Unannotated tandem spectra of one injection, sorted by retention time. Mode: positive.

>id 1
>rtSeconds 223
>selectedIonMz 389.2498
m/z           intensidade %
167.070       13
195.071       10
206.079       12
233.079       13
293.059       8
295.055       9
337.111       12
370.149       12
387.171       16
389.250       100
$$$$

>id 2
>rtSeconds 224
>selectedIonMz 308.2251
m/z           intensidade %
165.032       3
191.135       4
256.065       5
262.223       7
269.126       4
279.162       4
290.213       21
291.167       4
291.215       8
308.223       100
$$$$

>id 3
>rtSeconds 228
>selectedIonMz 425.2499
m/z           intensidade %
93.059        10
151.108       11
165.100       8
220.082       8
255.090       10
286.140       6
367.131       9
383.098       8
423.223       20
425.248       100
$$$$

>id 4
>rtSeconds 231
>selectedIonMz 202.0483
m/z           intensidade %
87.041        98
97.062        62
103.078       60
105.023       93
125.092       100
137.133       37
143.110       32
183.103       72
$$$$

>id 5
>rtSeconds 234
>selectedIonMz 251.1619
m/z           intensidade %
127.079       6
137.053       2
162.035       3
187.159       4
191.098       4
205.037       5
229.084       2
232.109       3
233.148       6
251.162       100
$$$$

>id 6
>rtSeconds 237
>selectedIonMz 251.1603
m/z           intensidade %
93.068        100
152.063       73
171.100       77
193.005       57
203.065       76
207.096       61
209.068       95
233.125       71
235.207       62
239.068       65
$$$$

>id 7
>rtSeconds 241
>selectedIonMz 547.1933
m/z           intensidade %
233.079       25
245.132       7
261.106       20
262.101       8
262.131       12
273.090       6
307.149       9
337.104       100
338.091       16
338.110       20
$$$$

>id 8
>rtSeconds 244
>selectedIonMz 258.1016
m/z           intensidade %
105.028       25
106.034       29
163.071       100
164.082       98
179.007       43
191.063       32
197.007       74
215.024       73
240.128       38
258.103       90
$$$$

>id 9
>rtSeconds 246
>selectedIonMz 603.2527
m/z           intensidade %
207.843       2
261.048       2
261.111       24
262.117       4
365.135       100
365.199       3
366.138       16
367.134       3
367.205       2
601.321       2
$$$$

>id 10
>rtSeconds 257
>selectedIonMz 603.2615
m/z           intensidade %
201.082       4
259.092       22
261.109       21
262.101       3
304.155       3
337.107       4
365.132       100
366.137       17
471.187       4
505.313       3
$$$$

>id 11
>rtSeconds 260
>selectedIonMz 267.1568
m/z           intensidade %
108.090       9
139.108       10
145.977       9
155.112       9
171.108       9
191.139       12
227.913       11
233.211       9
240.166       10
267.156       100
$$$$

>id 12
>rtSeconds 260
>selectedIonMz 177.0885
m/z           intensidade %
99.102        44
136.052       100
$$$$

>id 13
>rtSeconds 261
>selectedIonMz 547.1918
m/z           intensidade %
233.080       13
241.117       3
309.148       3
336.878       3
337.104       100
338.105       16
339.065       3
357.155       3
437.298       3
545.236       2
$$$$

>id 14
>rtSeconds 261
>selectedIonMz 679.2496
m/z           intensidade %
241.118       3
337.042       3
337.108       49
338.114       12
365.138       100
365.195       3
366.146       25
367.128       3
367.214       5
677.371       3
$$$$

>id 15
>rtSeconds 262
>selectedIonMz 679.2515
m/z           intensidade %
93.072        2
215.156       2
337.103       49
338.111       7
339.118       2
365.072       6
365.134       100
366.143       25
367.149       4
367.215       3
$$$$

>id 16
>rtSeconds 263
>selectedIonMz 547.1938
m/z           intensidade %
233.035       3
233.081       11
309.164       3
337.029       3
337.106       100
338.113       18
339.042       4
339.110       8
339.207       3
375.110       2
$$$$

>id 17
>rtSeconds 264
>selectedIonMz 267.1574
m/z           intensidade %
95.086        13
215.103       10
221.163       12
230.901       5
241.953       5
249.192       10
251.200       6
265.127       17
265.189       18
267.154       100
$$$$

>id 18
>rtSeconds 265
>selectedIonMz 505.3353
m/z           intensidade %
167.113       30
261.120       60
265.132       35
267.157       100
295.229       33
337.108       30
339.216       30
503.224       39
503.267       41
503.306       30
$$$$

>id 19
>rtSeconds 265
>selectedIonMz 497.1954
m/z           intensidade %
130.125       7
258.126       9
261.113       100
262.117       19
297.121       8
352.187       9
354.187       7
378.126       7
437.181       7
497.202       71
$$$$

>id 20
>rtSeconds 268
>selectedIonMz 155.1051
m/z           intensidade %
95.044        23
95.090        38
98.070        18
109.038       19
109.102       84
109.133       14
110.106       40
127.099       9
137.149       8
155.104       100
$$$$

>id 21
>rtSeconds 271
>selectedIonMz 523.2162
m/z           intensidade %
233.089       16
261.112       16
267.153       19
365.135       21
463.189       30
464.202       16
520.299       18
521.277       28
521.350       21
523.220       100
$$$$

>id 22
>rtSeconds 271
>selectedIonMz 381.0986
m/z           intensidade %
129.042       46
163.092       45
233.037       60
247.098       49
289.177       43
347.221       64
361.268       46
365.173       57
379.161       43
379.213       100
$$$$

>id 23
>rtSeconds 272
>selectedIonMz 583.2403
m/z           intensidade %
95.045        11
159.111       9
261.110       10
403.168       33
463.164       11
463.191       21
464.198       20
523.210       23
525.226       13
583.232       100
$$$$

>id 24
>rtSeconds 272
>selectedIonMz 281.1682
m/z           intensidade %
110.070       68
159.039       65
165.107       73
199.037       57
211.060       98
211.080       100
226.105       65
245.145       67
247.225       86
263.156       63
$$$$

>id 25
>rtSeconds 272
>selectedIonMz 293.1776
m/z           intensidade %
93.068        100
125.094       67
151.117       96
161.128       72
163.111       59
177.093       63
183.104       69
193.130       68
275.185       59
275.217       86
$$$$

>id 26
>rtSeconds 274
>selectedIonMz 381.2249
m/z           intensidade %
99.045        11
105.066       10
216.151       12
251.938       10
289.155       13
335.193       10
335.227       9
363.147       9
363.220       9
381.224       100
$$$$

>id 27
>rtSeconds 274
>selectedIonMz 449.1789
m/z           intensidade %
89.059        38
105.071       33
163.051       33
229.071       100
246.154       36
351.252       36
395.267       34
447.197       40
447.226       43
447.268       50
$$$$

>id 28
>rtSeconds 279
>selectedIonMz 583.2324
m/z           intensidade %
92.059        13
159.115       17
169.121       13
337.106       18
365.148       15
373.204       14
385.175       13
463.207       27
523.194       22
583.235       100
$$$$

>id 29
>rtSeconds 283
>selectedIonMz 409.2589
m/z           intensidade %
95.089        6
175.026       4
177.112       5
183.133       5
238.077       6
366.238       6
387.069       5
393.201       4
407.222       8
409.253       100
$$$$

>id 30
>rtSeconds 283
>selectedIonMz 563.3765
m/z           intensidade %
233.079       8
251.117       7
265.121       6
323.176       5
337.094       9
353.095       19
353.189       6
561.283       6
561.324       9
563.370       100
$$$$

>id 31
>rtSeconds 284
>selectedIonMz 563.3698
m/z           intensidade %
163.066       9
165.081       7
233.079       10
261.065       7
285.155       7
337.109       18
353.233       6
561.291       7
561.348       13
563.362       100
$$$$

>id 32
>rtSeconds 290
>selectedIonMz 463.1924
m/z           intensidade %
122.100       8
149.057       7
160.972       7
209.137       8
355.167       7
417.273       7
425.266       6
461.230       8
461.276       15
463.193       100
$$$$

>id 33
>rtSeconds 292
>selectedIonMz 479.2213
m/z           intensidade %
189.114       7
190.125       4
233.077       100
233.116       5
234.079       17
269.137       25
270.142       4
397.359       5
477.285       5
479.223       6
$$$$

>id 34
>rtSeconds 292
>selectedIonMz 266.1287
m/z           intensidade %
105.036       100
153.076       33
163.062       35
163.081       26
182.012       59
189.095       43
207.107       31
225.050       38
231.141       44
249.161       27
$$$$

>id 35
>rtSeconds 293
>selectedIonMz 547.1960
m/z           intensidade %
233.078       14
234.079       5
235.084       3
239.200       3
261.103       3
293.216       3
337.106       100
337.210       5
338.108       14
545.343       3
$$$$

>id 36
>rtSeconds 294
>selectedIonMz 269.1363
m/z           intensidade %
85.031        53
127.154       47
133.104       57
163.072       64
177.121       75
191.111       56
223.203       50
237.159       58
252.177       58
267.159       100
$$$$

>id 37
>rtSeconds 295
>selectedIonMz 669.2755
m/z           intensidade %
335.151       11
337.088       11
337.115       12
351.210       12
351.254       14
365.130       11
489.209       19
549.231       10
667.292       10
669.267       100
$$$$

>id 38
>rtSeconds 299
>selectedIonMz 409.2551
m/z           intensidade %
107.034       5
145.065       4
220.178       4
260.171       6
269.128       5
283.157       4
335.220       4
393.322       5
407.230       8
409.258       100
$$$$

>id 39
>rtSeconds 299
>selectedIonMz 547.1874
m/z           intensidade %
211.136       4
227.127       4
233.078       18
261.111       5
335.204       5
337.104       100
337.204       4
338.109       24
339.113       4
545.274       5
$$$$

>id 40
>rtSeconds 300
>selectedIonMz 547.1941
m/z           intensidade %
233.079       16
261.108       6
307.097       12
308.106       6
335.217       9
337.019       5
337.103       100
338.072       5
338.104       11
545.341       6
$$$$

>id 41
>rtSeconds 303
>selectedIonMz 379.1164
m/z           intensidade %
81.068        51
149.066       58
193.068       57
237.046       42
251.100       43
289.214       46
298.104       48
363.168       100
377.168       70
377.226       78
$$$$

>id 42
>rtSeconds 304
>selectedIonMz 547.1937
m/z           intensidade %
233.078       14
234.083       3
261.108       3
333.208       3
337.106       100
337.229       3
338.111       18
347.197       3
391.203       3
399.184       3
$$$$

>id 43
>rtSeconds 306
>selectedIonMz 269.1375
m/z           intensidade %
105.033       15
171.086       14
181.157       14
210.166       15
211.085       16
215.098       14
251.174       28
251.201       14
267.156       69
269.137       100
$$$$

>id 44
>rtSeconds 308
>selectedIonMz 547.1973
m/z           intensidade %
233.073       20
235.125       5
335.221       34
336.229       14
337.103       100
338.109       33
339.107       5
545.275       6
545.308       5
545.340       5
$$$$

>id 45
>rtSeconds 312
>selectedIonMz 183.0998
m/z           intensidade %
98.028        13
105.033       14
119.086       29
149.992       13
165.056       12
183.098       100
$$$$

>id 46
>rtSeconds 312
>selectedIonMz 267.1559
m/z           intensidade %
122.050       15
155.070       12
187.090       9
195.132       11
231.145       10
249.150       11
249.213       18
254.111       13
265.179       14
267.154       100
$$$$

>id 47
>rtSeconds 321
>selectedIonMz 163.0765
m/z           intensidade %
92.953        3
105.016       10
105.034       65
106.025       11
163.078       100
$$$$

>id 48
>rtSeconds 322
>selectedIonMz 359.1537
m/z           intensidade %
105.036       11
119.094       4
155.103       4
163.045       9
163.076       100
164.080       5
179.070       34
227.129       4
343.153       4
357.201       5
$$$$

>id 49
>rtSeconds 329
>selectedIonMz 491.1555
m/z           intensidade %
105.033       21
149.062       38
160.986       26
178.987       13
267.052       14
285.063       16
334.096       100
371.088       13
475.097       65
476.103       11
$$$$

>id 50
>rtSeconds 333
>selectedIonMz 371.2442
m/z           intensidade %
149.068       23
153.087       15
163.138       16
171.097       15
261.202       15
267.203       16
353.259       14
369.245       21
369.266       33
371.243       100
$$$$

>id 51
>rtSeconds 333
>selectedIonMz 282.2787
m/z           intensidade %
97.065        27
199.172       19
223.082       24
247.235       21
262.185       19
265.140       18
265.170       19
265.216       40
279.221       18
282.275       100
$$$$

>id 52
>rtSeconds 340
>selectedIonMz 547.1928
m/z           intensidade %
105.034       6
233.082       16
253.147       7
335.174       6
337.105       100
338.112       19
339.119       7
545.170       9
545.290       6
545.357       7
$$$$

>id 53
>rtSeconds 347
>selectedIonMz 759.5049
m/z           intensidade %
133.089       16
303.050       16
337.134       16
349.186       16
391.242       100
392.252       18
405.274       16
445.234       33
446.161       15
446.231       17
$$$$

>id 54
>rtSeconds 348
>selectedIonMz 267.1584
m/z           intensidade %
135.122       8
139.038       7
155.019       8
166.083       10
167.143       7
209.185       7
223.180       8
251.203       16
265.139       9
267.160       100
$$$$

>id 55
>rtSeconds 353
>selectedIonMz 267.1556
m/z           intensidade %
95.067        8
97.102        9
167.003       10
191.081       11
193.089       9
212.999       15
231.214       11
265.158       9
265.215       7
267.155       100
$$$$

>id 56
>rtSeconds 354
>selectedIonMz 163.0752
m/z           intensidade %
105.031       100
107.071       25
$$$$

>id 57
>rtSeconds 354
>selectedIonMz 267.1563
m/z           intensidade %
109.104       51
156.975       80
217.067       59
222.220       57
225.084       67
233.227       91
249.140       63
249.229       100
250.219       81
251.134       57
$$$$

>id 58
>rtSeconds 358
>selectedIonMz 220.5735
m/z           intensidade %
105.010       15
105.033       100
121.105       13
163.055       25
197.003       21
197.032       15
200.990       16
209.026       16
215.021       58
216.029       22
$$$$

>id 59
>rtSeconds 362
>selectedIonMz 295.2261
m/z           intensidade %
99.082        17
105.034       41
107.089       15
139.110       15
151.114       25
179.144       39
189.106       61
259.209       16
277.214       100
293.213       37
$$$$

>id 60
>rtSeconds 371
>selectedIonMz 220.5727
m/z           intensidade %
86.982        8
105.034       70
151.960       19
163.076       100
164.078       43
192.022       8
215.018       20
218.932       5
$$$$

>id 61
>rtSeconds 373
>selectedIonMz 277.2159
m/z           intensidade %
93.067        12
109.062       9
135.039       9
135.119       15
161.139       9
165.123       15
176.151       10
179.147       9
217.155       9
277.212       100
$$$$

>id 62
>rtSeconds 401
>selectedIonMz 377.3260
m/z           intensidade %
85.105        6
89.060        12
99.113        7
107.064       8
111.122       10
113.125       8
133.084       24
177.115       6
195.123       52
377.331       100
$$$$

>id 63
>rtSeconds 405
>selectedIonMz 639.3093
m/z           intensidade %
133.089       2
177.108       3
183.212       3
221.140       2
269.128       2
325.198       99
326.204       19
327.203       4
337.105       100
338.110       18
$$$$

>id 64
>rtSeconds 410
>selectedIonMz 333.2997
m/z           intensidade %
89.062        23
133.052       8
133.085       15
149.062       48
151.097       100
152.102       17
227.238       8
247.040       10
271.269       9
315.193       9
$$$$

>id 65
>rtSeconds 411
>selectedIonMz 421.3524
m/z           intensidade %
133.091       40
177.107       22
180.990       87
237.053       59
239.120       15
239.153       100
240.149       19
255.060       17
367.198       19
419.286       15
$$$$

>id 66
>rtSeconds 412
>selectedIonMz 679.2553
m/z           intensidade %
175.152       1
337.019       2
337.107       51
338.108       10
365.030       3
365.136       100
366.146       17
367.150       5
445.246       2
677.479       15
$$$$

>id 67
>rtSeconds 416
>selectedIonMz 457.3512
m/z           intensidade %
121.103       4
133.092       5
172.132       4
289.210       4
362.201       4
435.107       4
440.357       4
441.342       4
455.327       11
457.347       100
$$$$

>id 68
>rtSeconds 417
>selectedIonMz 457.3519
m/z           intensidade %
171.068       5
179.075       5
227.049       4
259.070       5
326.201       6
339.269       4
383.338       4
420.340       4
439.314       5
457.349       100
$$$$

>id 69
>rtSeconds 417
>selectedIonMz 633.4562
m/z           intensidade %
335.180       9
337.058       8
337.112       16
411.133       6
630.243       22
631.232       17
631.286       10
631.420       25
631.476       8
633.457       100
$$$$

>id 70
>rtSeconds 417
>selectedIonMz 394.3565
m/z           intensidade %
85.100        33
93.062        36
159.122       70
173.139       40
195.118       62
199.148       36
201.161       45
234.971       34
281.241       30
377.323       100
$$$$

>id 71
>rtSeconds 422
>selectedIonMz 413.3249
m/z           intensidade %
84.040        4
102.045       4
130.048       12
148.051       6
175.159       4
233.084       4
303.069       4
311.195       3
411.351       5
413.321       100
$$$$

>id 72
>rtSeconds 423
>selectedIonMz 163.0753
m/z           intensidade %
105.032       36
163.074       100
$$$$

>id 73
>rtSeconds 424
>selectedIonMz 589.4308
m/z           intensidade %
163.048       3
163.115       3
329.321       4
337.103       5
409.354       11
410.319       3
551.373       3
587.268       3
587.390       3
589.426       100
$$$$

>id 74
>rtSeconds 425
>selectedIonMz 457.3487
m/z           intensidade %
175.100       10
233.076       12
273.157       9
289.175       8
295.191       13
326.296       9
337.310       9
437.315       8
455.332       10
457.350       100
$$$$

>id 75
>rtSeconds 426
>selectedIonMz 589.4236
m/z           intensidade %
137.090       7
162.092       5
181.172       6
199.137       5
230.135       6
267.124       7
279.139       5
279.169       5
533.237       6
589.429       100
$$$$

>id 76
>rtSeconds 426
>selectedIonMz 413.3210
m/z           intensidade %
95.085        4
119.094       6
227.184       5
233.214       6
243.136       6
258.116       5
276.278       5
380.360       5
411.359       42
413.320       100
$$$$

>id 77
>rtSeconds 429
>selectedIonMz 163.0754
m/z           intensidade %
105.035       58
163.074       100
$$$$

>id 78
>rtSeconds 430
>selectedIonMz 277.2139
m/z           intensidade %
167.186       3
178.080       10
191.079       11
215.139       7
218.095       7
277.210       100
$$$$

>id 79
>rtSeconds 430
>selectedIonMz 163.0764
m/z           intensidade %
105.035       29
163.078       100
$$$$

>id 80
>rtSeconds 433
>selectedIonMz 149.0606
m/z           intensidade %
105.026       37
149.057       100
$$$$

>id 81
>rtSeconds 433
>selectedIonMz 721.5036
m/z           intensidade %
172.096       10
275.193       10
281.862       9
337.108       10
365.129       14
419.203       9
719.368       10
719.434       10
719.463       17
721.509       100
$$$$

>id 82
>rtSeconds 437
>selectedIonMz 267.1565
m/z           intensidade %
190.190       4
194.215       5
249.132       4
265.142       11
267.153       100
$$$$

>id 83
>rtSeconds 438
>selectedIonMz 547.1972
m/z           intensidade %
233.079       4
261.101       2
289.263       1
299.193       2
332.321       1
337.002       2
337.104       19
338.103       2
544.395       1
545.400       100
$$$$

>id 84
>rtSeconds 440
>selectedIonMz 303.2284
m/z           intensidade %
145.092       100
146.096       60
179.147       45
201.149       89
263.092       53
284.292       51
299.189       35
301.157       39
$$$$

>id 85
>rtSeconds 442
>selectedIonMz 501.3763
m/z           intensidade %
245.117       11
261.106       38
262.110       29
267.074       11
287.197       12
315.142       11
397.297       12
469.985       13
499.332       17
501.370       100
$$$$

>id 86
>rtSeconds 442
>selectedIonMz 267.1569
m/z           intensidade %
123.050       9
267.159       100
$$$$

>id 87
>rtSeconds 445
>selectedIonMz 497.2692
m/z           intensidade %
247.166       13
261.108       11
277.180       11
277.224       19
295.226       12
441.182       11
441.222       18
495.270       19
495.350       14
497.272       100
$$$$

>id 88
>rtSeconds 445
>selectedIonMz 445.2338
m/z           intensidade %
143.114       10
173.126       10
179.068       11
233.076       39
234.077       9
275.186       10
397.358       10
443.291       16
443.329       64
445.228       100
$$$$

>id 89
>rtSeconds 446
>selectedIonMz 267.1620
m/z           intensidade %
93.072        80
105.069       69
136.953       26
137.139       57
249.151       100
251.243       81
265.265       40
$$$$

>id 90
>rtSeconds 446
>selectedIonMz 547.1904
m/z           intensidade %
181.051       12
205.056       8
233.078       29
307.164       8
320.203       9
337.023       10
337.104       100
338.090       18
338.109       15
545.391       24
$$$$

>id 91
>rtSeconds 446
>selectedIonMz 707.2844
m/z           intensidade %
95.051        5
184.072       12
221.118       5
365.042       5
365.086       12
365.137       100
366.129       16
367.142       9
546.473       8
705.488       7
$$$$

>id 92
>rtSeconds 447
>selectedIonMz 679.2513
m/z           intensidade %
83.081        4
179.121       3
231.012       3
309.287       4
337.105       55
338.112       16
339.115       3
365.042       4
365.135       100
366.137       19
$$$$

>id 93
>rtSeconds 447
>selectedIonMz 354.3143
m/z           intensidade %
100.061       51
126.050       47
177.090       69
215.169       41
252.244       48
264.224       76
331.269       43
331.308       100
332.303       40
352.354       39
$$$$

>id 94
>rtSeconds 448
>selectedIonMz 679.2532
m/z           intensidade %
228.029       4
337.100       58
338.100       14
365.051       5
365.135       100
366.145       24
379.138       4
425.234       5
467.264       5
677.419       5
$$$$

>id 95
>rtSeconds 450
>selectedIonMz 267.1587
m/z           intensidade %
181.114       80
189.154       100
251.173       66
251.240       64
$$$$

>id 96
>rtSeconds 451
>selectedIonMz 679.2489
m/z           intensidade %
337.104       51
338.111       18
339.111       3
365.002       3
365.034       5
365.132       100
366.142       13
367.148       4
371.205       2
443.276       2
$$$$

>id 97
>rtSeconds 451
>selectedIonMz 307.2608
m/z           intensidade %
95.087        33
121.105       20
135.117       21
151.142       18
163.111       23
165.130       18
165.156       39
195.136       26
237.178       24
307.259       100
$$$$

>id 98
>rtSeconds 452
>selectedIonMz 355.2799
m/z           intensidade %
77.011        18
111.058       19
121.065       17
221.155       13
222.056       26
331.312       45
332.294       11
353.242       14
353.292       13
355.279       100
$$$$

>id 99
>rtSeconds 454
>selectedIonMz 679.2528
m/z           intensidade %
174.948       3
209.083       3
295.215       3
337.099       40
338.112       14
365.040       3
365.138       100
366.093       5
366.136       25
367.142       3
$$$$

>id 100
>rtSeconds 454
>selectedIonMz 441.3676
m/z           intensidade %
159.104       36
189.167       59
191.157       53
205.085       31
211.072       37
219.177       63
219.213       35
233.074       39
260.245       36
423.373       100
$$$$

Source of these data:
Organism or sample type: Homo sapiens
Acquired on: maXis
Run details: material: skin swab; method: reverse phase C18, positive ESI, maXis II; extract: 80% methanol; clinical group: deceased; treatment: decomposition of donor body outdoors
Dataset: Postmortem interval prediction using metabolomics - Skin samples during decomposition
